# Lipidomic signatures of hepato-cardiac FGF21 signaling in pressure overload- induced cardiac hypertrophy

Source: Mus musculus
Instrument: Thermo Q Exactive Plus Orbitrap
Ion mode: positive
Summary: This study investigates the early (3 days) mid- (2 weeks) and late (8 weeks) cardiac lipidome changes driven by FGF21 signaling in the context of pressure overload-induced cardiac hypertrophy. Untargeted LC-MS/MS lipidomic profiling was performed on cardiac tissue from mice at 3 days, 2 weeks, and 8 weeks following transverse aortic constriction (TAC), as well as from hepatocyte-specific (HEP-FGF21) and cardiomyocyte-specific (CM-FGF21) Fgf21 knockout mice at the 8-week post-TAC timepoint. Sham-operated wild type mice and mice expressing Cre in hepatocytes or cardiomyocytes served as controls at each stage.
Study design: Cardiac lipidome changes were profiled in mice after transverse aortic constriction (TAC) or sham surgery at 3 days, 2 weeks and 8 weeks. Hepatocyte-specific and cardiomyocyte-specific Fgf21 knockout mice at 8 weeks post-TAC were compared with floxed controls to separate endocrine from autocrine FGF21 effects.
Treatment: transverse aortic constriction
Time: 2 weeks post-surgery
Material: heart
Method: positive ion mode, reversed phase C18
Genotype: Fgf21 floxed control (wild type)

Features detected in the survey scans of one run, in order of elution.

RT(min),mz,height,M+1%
5.49,715.547,8.1e4,-
5.49,392.263,7.7e4,-
5.49,366.248,7.3e4,-
5.49,839.605,7.0e4,-
5.49,462.305,6.9e4,-
5.49,182.190,6.9e4,-
5.51,820.528,1.7e5,54
5.51,242.283,1.2e5,-
5.51,791.542,1.1e5,-
5.51,460.268,1.0e5,-
5.51,486.354,1.0e5,-
5.51,448.289,6.7e4,-
5.51,625.586,6.7e4,-
5.53,721.585,5.6e5,48
5.53,820.585,3.2e5,-
5.53,195.122,1.6e5,-
5.53,810.525,1.3e5,55
5.53,716.522,1.1e5,-
5.53,712.490,9.3e4,-
5.54,814.535,1.3e6,51
5.54,867.584,5.1e5,54
5.54,844.506,1.9e5,50
5.54,677.433,8.8e4,-
5.54,165.146,6.9e4,-
5.55,839.553,1.0e6,53
5.55,909.631,6.6e5,57
5.55,850.605,6.5e5,49
5.55,923.647,4.4e5,62
5.55,881.601,3.8e5,-
5.55,764.539,2.1e5,61
5.55,778.554,1.3e5,62
5.55,895.616,1.0e5,-
5.55,909.609,8.3e4,60
5.55,722.490,7.0e4,-
5.57,623.503,8.5e5,43
5.57,816.553,7.0e5,52
5.57,835.602,4.3e5,-
5.57,822.527,4.1e5,51
5.57,1249.737,2.5e5,83
5.57,599.502,2.0e5,48
5.57,836.587,1.5e5,-
5.57,390.284,7.3e4,-
5.58,1227.755,2.5e5,75
5.58,848.577,2.2e5,50
5.58,385.345,1.3e5,-
5.58,582.472,1.1e5,50
5.60,906.599,5.9e5,55
5.61,810.502,1.7e6,51
5.61,880.583,1.3e6,58
5.61,882.602,5.8e5,53
5.61,840.587,2.8e5,67
5.61,896.615,1.8e5,49
5.61,836.607,1.3e5,-
5.61,906.575,1.0e5,-
5.61,612.556,1.0e5,-
5.61,800.590,9.6e4,-
5.61,502.373,8.5e4,-
5.61,267.158,8.1e4,-
5.61,772.548,7.5e4,-
5.64,184.073,1.5e6,-
5.64,692.522,7.1e5,44
5.64,791.513,6.9e5,-
5.64,758.513,2.4e5,47
5.64,776.559,2.2e5,56
5.64,647.476,1.9e5,-
5.64,826.475,1.3e5,74
5.64,845.439,1.3e5,52
5.64,502.315,1.1e5,-
5.64,846.573,9.3e4,-
5.64,837.544,9.0e4,-
5.64,844.440,7.6e4,-
5.64,876.607,7.3e4,-
5.66,647.502,1.2e6,53
5.66,768.553,1.0e6,57
5.66,875.625,8.4e5,56
5.66,889.641,5.8e5,-
5.66,625.518,5.6e5,45
5.66,766.538,5.5e5,50
5.66,902.573,3.5e5,46
5.66,885.546,1.6e5,62
5.66,195.122,1.5e5,-
5.66,399.249,1.3e5,-
5.66,648.470,1.1e5,-
5.66,358.258,1.0e5,-
5.66,584.472,7.3e4,-
5.66,734.549,6.9e4,-
5.68,865.568,1.1e6,54
5.68,864.620,9.1e5,49
5.68,848.542,3.2e5,66
5.68,383.028,1.9e5,-
5.68,865.548,1.9e5,38
5.68,864.601,1.3e5,-
5.68,228.195,1.2e5,-
5.68,796.582,1.0e5,-
5.68,199.366,1.0e5,-
5.68,814.555,1.0e5,-
5.68,694.459,9.3e4,-
5.68,153.091,8.9e4,-
5.68,516.331,7.8e4,-
5.68,432.237,7.6e4,-
